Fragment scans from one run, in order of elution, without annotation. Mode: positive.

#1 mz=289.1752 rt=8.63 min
strong (>30%): 72.082 144.102
medium (5-30%): 55.058 86.098 118.086 130.064 172.096

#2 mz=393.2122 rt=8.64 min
strong (>30%): 72.084 84.046 120.080 152.063 166.088 200.136 228.133 231.107 243.109 276.129

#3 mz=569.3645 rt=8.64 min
strong (>30%): 185.164 187.107 213.159 312.228 383.267 569.361
medium (5-30%): 258.145 284.196 355.278 357.220

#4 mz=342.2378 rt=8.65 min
strong (>30%): 70.067 86.098 116.070 199.181
medium (5-30%): 166.069 227.173 268.127
weak (<5%): 142.014 169.065 194.068

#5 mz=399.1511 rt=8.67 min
strong (>30%): 302.100 399.145
medium (5-30%): 70.065 173.086 197.125 268.135 353.193
weak (<5%): 84.043 86.103 139.034

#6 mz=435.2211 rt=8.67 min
strong (>30%): 435.224
medium (5-30%): 120.080 263.139 281.142 378.209
weak (<5%): 128.068 170.060 203.091 235.145 324.187

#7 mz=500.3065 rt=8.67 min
strong (>30%): 215.137
medium (5-30%): 70.068 86.097 101.070 138.055 187.138 187.152 286.174 286.184 482.154

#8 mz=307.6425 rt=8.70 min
strong (>30%): 70.067 72.082 86.097 110.070 156.075 235.122 253.124
medium (5-30%): 69.073 137.107 162.103

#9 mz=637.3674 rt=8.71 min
strong (>30%): 86.099 143.111 209.097 226.110 226.122 242.152 360.170 412.247 619.281 637.367

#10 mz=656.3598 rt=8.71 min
strong (>30%): 245.112 284.199 412.264 656.357
medium (5-30%): 86.096 242.139 242.151 355.159 412.243 486.241

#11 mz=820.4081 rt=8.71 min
strong (>30%): 245.113 352.186 469.224 820.404
medium (5-30%): 159.113 166.074 187.109 253.110 253.126 469.193

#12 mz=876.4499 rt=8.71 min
strong (>30%): 525.259 876.445
medium (5-30%): 199.177 227.175 245.116 300.152 394.179 408.246 469.243 525.287

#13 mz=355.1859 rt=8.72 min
strong (>30%): 211.139 211.151 212.125 242.058 309.186 319.158 319.172 355.185
medium (5-30%): 194.116 250.966

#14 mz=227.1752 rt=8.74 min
strong (>30%): 72.939 154.065 181.072
medium (5-30%): 77.039 84.964 117.054 128.052 179.056 209.066 225.067

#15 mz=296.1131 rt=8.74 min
strong (>30%): 84.046 130.049
medium (5-30%): 56.054 102.053 103.053 121.072 131.053 148.067 250.095 296.117

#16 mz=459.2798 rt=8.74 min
strong (>30%): 73.066 147.101
medium (5-30%): 55.059 57.036 75.046 131.070 149.079 203.127 295.175 459.279

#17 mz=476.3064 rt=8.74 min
strong (>30%): 73.066 147.100
medium (5-30%): 55.057 75.046 131.071 203.125 223.116 367.233 459.261 459.279

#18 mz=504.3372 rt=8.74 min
strong (>30%): 147.100 367.230 459.267
medium (5-30%): 55.056 73.066 203.135 244.124 277.189 459.291 484.237

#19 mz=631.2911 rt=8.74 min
strong (>30%): 244.129 245.133 631.285
medium (5-30%): 70.066 120.081 147.075 226.117 227.101 228.107 392.199

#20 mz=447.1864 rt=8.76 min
strong (>30%): 197.081 213.123 272.093 429.174
medium (5-30%): 70.067 110.068 144.080 218.082 355.173 447.180

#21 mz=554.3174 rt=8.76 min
strong (>30%): 213.124 554.316
medium (5-30%): 70.067 116.071 181.094 185.164 209.101 213.165 342.196 342.214

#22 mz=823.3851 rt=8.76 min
strong (>30%): 708.296 823.392
medium (5-30%): 243.137 257.125 294.190 354.185 599.276 599.292 630.299 708.327

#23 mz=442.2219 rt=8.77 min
strong (>30%): 70.067 84.045 120.084 158.093 185.106 196.078 327.152 345.151 425.211
medium (5-30%): 181.088

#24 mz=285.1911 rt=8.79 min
strong (>30%): 70.067 239.149 256.178
medium (5-30%): 72.083 112.087 180.100 185.103 197.123 197.136 211.149

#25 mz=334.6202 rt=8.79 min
strong (>30%): 70.068 120.079 121.990 167.012 225.079 228.105 250.045 251.101 278.030 312.109

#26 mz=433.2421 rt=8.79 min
strong (>30%): 70.066 197.122 203.101 310.219
medium (5-30%): 115.088 186.020 189.127 195.112 239.091 343.142

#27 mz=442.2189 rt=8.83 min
strong (>30%): 70.068 158.096 168.076 170.095 185.105 196.058 208.111 244.121 327.161 406.208

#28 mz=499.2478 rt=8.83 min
strong (>30%): 72.083 353.166 354.172 356.159 371.201 382.192 428.218
medium (5-30%): 241.152 325.174 481.171

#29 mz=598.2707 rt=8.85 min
strong (>30%): 245.114
medium (5-30%): 70.067 227.101 229.153 241.075 358.212 580.272
weak (<5%): 86.097

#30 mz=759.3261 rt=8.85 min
strong (>30%): 244.127 369.137
medium (5-30%): 70.069 147.075 227.101 241.080 244.143 360.195 373.158 516.211

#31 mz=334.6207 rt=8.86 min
strong (>30%): 70.065 84.046 120.083 167.013 183.076 301.085 312.098 312.118
medium (5-30%): 228.112 248.095

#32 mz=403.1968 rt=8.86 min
strong (>30%): 86.098 143.072 158.098 168.081 185.107 187.144 189.122 197.126 229.077 254.137

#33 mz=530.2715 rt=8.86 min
strong (>30%): 530.271
medium (5-30%): 240.145 263.137 268.137 383.200
weak (<5%): 70.068 112.086 181.096 209.091 528.606

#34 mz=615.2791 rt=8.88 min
strong (>30%): 233.126 244.120 279.126 376.166 376.186 615.275
medium (5-30%): 70.066 226.116 337.150 340.185

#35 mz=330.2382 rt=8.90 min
strong (>30%): 72.082 171.148
medium (5-30%): 55.057 86.097 199.142 231.170 284.110

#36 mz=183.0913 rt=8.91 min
strong (>30%): 115.053 183.089
medium (5-30%): 89.038 140.048 141.057 142.064 154.062 167.058 168.065 181.074

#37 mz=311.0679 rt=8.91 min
strong (>30%): 180.010 195.023 208.993 224.962 251.036 265.169 267.085
medium (5-30%): 180.084 193.136 293.146

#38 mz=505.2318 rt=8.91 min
strong (>30%): 249.092 295.094
medium (5-30%): 84.959 313.115 505.236

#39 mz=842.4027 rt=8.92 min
strong (>30%): 842.402
medium (5-30%): 227.101 244.126 355.162 488.245 598.249 599.286
weak (<5%): 471.202 571.291 599.251

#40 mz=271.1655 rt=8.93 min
strong (>30%): 140.070 165.029 208.132 211.144 230.117 249.091 254.136
medium (5-30%): 69.073 70.069 267.098

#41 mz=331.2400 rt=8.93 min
strong (>30%): 72.083 73.086 98.987 171.149 172.153
medium (5-30%): 55.057 86.098 200.146 271.120 313.153

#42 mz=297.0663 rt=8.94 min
strong (>30%): 159.011 248.986 265.021 281.048
medium (5-30%): 73.049 131.003 135.040 190.997 205.009 207.027

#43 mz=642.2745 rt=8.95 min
strong (>30%): 283.069 386.128 432.125
medium (5-30%): 266.061 284.084 385.121 404.127 413.126 414.126 431.127

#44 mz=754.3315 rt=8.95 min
strong (>30%): 378.133
medium (5-30%): 229.152 265.050 267.099 415.252 544.171 544.197 588.259 754.330

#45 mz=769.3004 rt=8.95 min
strong (>30%): 321.116 349.109 367.116 515.178 559.146 559.168
medium (5-30%): 210.077 224.062 281.024 395.112

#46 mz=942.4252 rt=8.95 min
strong (>30%): 681.296 699.297 942.421
medium (5-30%): 244.123 337.148 391.207 465.191 534.220 534.239 653.296

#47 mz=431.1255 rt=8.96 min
strong (>30%): 265.064 283.075 371.070
medium (5-30%): 86.097 159.008 195.021 205.017 211.147 385.112 385.129

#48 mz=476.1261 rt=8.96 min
strong (>30%): 177.055 183.083 210.012 211.140 219.972 253.997 328.073 358.147 386.116 386.141

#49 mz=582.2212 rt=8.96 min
strong (>30%): 159.008 205.019 249.092 336.067 354.074 370.154 372.087 416.151
medium (5-30%): 178.024 371.072

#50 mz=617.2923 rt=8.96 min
strong (>30%): 355.159 617.291
medium (5-30%): 166.085 181.094 199.106 226.116 227.101 263.136 373.185 374.166

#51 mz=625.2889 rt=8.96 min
strong (>30%): 249.091 369.144 397.142 415.151
medium (5-30%): 159.011 177.020 187.002 205.013 267.100 625.296

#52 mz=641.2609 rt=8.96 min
strong (>30%): 283.074 385.121 431.127
medium (5-30%): 195.025 265.059 301.081 362.169 403.133 413.115 475.144

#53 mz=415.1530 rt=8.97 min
strong (>30%): 229.153 249.090
medium (5-30%): 70.067 72.082 159.011 159.115 177.022 267.101 369.143
weak (<5%): 241.083

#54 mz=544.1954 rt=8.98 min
strong (>30%): 378.131
medium (5-30%): 247.041 267.099 544.194
weak (<5%): 265.050

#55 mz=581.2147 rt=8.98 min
strong (>30%): 159.011 177.021 205.016 249.090 353.067 369.144 371.082 415.150
medium (5-30%): 187.008 397.144

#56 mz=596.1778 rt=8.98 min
strong (>30%): 386.128
medium (5-30%): 178.981 191.986 209.998 237.993 358.047 358.142 370.133 414.119 432.133

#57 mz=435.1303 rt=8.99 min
strong (>30%): 281.021
medium (5-30%): 155.975 191.082 235.012 263.012 265.028 366.114 376.102 389.090 394.096

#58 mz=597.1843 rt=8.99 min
strong (>30%): 209.994 240.092 369.131 386.113 387.131 482.224
medium (5-30%): 191.988 237.991 431.121 454.219

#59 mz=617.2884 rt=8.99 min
strong (>30%): 355.159 617.296
medium (5-30%): 70.068 166.088 181.097 199.110 226.115 227.101 263.140 373.193

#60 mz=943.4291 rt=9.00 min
strong (>30%): 943.423
medium (5-30%): 337.156 465.215 466.205 535.234 681.274 682.249 682.275 682.303 700.304

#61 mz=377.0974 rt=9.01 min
strong (>30%): 165.029 183.039 211.144
medium (5-30%): 86.098 147.018 163.034 181.041 211.032 285.082 303.102

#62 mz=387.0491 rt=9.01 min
strong (>30%): 191.985 192.993
medium (5-30%): 160.967 174.983 197.125 209.998 211.000 220.982 237.995 341.046

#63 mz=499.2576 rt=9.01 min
strong (>30%): 137.057 271.093 499.253
medium (5-30%): 70.068 122.036 181.100 221.057 249.153 344.151 481.219

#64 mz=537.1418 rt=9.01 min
strong (>30%): 159.012 205.018 353.070 371.082
medium (5-30%): 177.022 187.005 325.074 335.064
weak (<5%): 281.051

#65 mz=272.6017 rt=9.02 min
strong (>30%): 70.068 121.991 159.012 170.049 187.007 219.036 247.033 253.084 255.142 265.052

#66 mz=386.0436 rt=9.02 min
strong (>30%): 191.986 209.996
medium (5-30%): 118.041 163.991 176.964 237.990
weak (<5%): 55.938 70.069 91.056

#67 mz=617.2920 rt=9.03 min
strong (>30%): 355.158 617.290
medium (5-30%): 70.068 166.085 199.108 227.101 263.141 373.183
weak (<5%): 244.133 486.220

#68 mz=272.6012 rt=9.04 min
strong (>30%): 70.067 121.991 140.071 153.019 159.009 170.051 177.023 187.006 247.039 253.088

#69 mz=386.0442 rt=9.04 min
strong (>30%): 191.987 209.997
medium (5-30%): 91.056 163.990 176.963 192.993 237.990
weak (<5%): 55.937 118.041 173.979

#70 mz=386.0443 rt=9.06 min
strong (>30%): 191.987 209.997
medium (5-30%): 91.055 163.991 176.961 219.977 237.990
weak (<5%): 118.040

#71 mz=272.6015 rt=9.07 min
strong (>30%): 70.067 121.991 153.023 159.011 170.052 187.007 246.053 247.039 253.086 265.056

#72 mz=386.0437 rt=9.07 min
strong (>30%): 191.987 209.998
medium (5-30%): 91.053 118.040 163.991 176.961 192.995 237.993
weak (<5%): 55.938

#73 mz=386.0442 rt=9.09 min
strong (>30%): 191.988 209.999
medium (5-30%): 91.054 163.993 176.964 192.998 209.096 237.991
weak (<5%): 55.937 210.094

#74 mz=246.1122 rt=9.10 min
strong (>30%): 159.011
medium (5-30%): 56.965 86.095 121.074 155.085 173.095 177.015 177.025 200.121 201.048

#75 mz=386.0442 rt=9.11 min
strong (>30%): 191.987 209.995
medium (5-30%): 91.055 163.991 173.979 176.962 192.998 219.981 237.990 341.177

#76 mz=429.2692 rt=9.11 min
strong (>30%): 70.065 154.086 159.010 173.126 181.095 201.118 229.145 229.158 268.174 429.268

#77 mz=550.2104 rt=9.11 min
strong (>30%): 191.080 271.064 384.139
medium (5-30%): 209.093 253.058 269.076 364.159 382.145 384.168 550.216

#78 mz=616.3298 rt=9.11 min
strong (>30%): 132.101 181.096 209.092 340.185
medium (5-30%): 70.066 86.100 229.143 229.160 244.130 598.273

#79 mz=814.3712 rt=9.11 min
strong (>30%): 814.371
medium (5-30%): 226.117 373.176 442.187 459.220 459.241 470.250 581.280 606.276 668.310

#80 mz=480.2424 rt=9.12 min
strong (>30%): 70.067 144.101 181.096 209.087 254.148 255.134 337.149 480.246
medium (5-30%): 191.080 272.154

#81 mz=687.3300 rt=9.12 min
strong (>30%): 132.101 181.096 209.093 340.186
medium (5-30%): 70.069 86.096 294.186 340.203 342.022 360.191

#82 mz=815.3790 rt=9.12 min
strong (>30%): 217.118 389.186 459.220 459.241 460.210 460.221 476.195 476.220 582.256 669.293

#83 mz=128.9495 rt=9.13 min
strong (>30%): 55.936
medium (5-30%): 55.945 68.051 71.934
weak (<5%): 67.045

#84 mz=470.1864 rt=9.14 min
strong (>30%): 70.068 229.155 230.162 245.110 246.112 378.120 378.138
medium (5-30%): 212.059 246.063 267.107

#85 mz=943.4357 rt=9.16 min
strong (>30%): 337.149 535.233 682.295 700.279 700.310
medium (5-30%): 257.120 392.199 465.222 534.234 576.261

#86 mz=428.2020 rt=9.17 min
strong (>30%): 154.086 267.167
medium (5-30%): 84.046 86.095 126.090 185.168 226.122 295.160 410.122 428.207

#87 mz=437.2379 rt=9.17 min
strong (>30%): 70.067 213.120
medium (5-30%): 166.089 186.127 197.132 235.025 283.011 324.150
weak (<5%): 137.053 214.119

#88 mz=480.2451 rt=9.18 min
strong (>30%): 144.102 181.095 209.085 229.152 254.150 337.148
medium (5-30%): 191.087 207.104 255.144 320.137

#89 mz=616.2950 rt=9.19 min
strong (>30%): 132.101 181.097 209.093 340.188
medium (5-30%): 70.067 86.097 229.152 322.130 322.178 340.145

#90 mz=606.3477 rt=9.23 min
strong (>30%): 171.147 199.143 330.238
medium (5-30%): 72.083 185.165 213.157 231.169

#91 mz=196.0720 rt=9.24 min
strong (>30%): 122.037 137.061
medium (5-30%): 65.043 66.047 66.053 67.935 77.043 94.044 150.093
weak (<5%): 68.049

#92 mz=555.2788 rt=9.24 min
strong (>30%): 279.173
medium (5-30%): 86.098 166.085 186.089 232.118 277.110 277.126 278.117 279.128 537.185

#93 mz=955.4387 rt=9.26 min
strong (>30%): 955.441
medium (5-30%): 245.113 530.244 693.325 711.331
weak (<5%): 268.132 332.141 431.193 624.306 693.284

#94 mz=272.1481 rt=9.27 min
strong (>30%): 126.089 154.085 226.101
medium (5-30%): 108.078 154.073 159.091 166.052 182.062 183.086 208.091

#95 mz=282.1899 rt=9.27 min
strong (>30%): 236.176
medium (5-30%): 111.085 123.098 151.086 167.007 180.110 184.010 194.131 236.034 249.990

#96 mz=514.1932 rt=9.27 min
strong (>30%): 70.070 187.109 188.105 189.115 203.102 245.117 394.224 469.223
medium (5-30%): 367.156 383.124

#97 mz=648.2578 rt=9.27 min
strong (>30%): 84.088 129.107 279.137 320.160 342.173 362.162 371.146 452.191 555.232 612.260

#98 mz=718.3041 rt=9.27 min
strong (>30%): 553.229 718.303
medium (5-30%): 355.160 438.087 438.106 522.140 522.173 535.218 536.183 700.259

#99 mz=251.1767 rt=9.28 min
strong (>30%): 137.106 251.175
medium (5-30%): 95.064 96.068 109.076 135.093 159.008
weak (<5%): 136.102 146.064 180.069

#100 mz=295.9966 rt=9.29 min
strong (>30%): 176.965 190.977 192.991 208.954 221.961
medium (5-30%): 55.937 180.964 194.980 195.984 237.102

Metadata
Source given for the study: vinegar
Acquired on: Agilent 5977B,  TripleTOF5600
Material: commercial vinegar
Project: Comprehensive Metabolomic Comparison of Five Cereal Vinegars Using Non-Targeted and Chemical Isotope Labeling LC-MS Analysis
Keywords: GC-MS, LC-MS
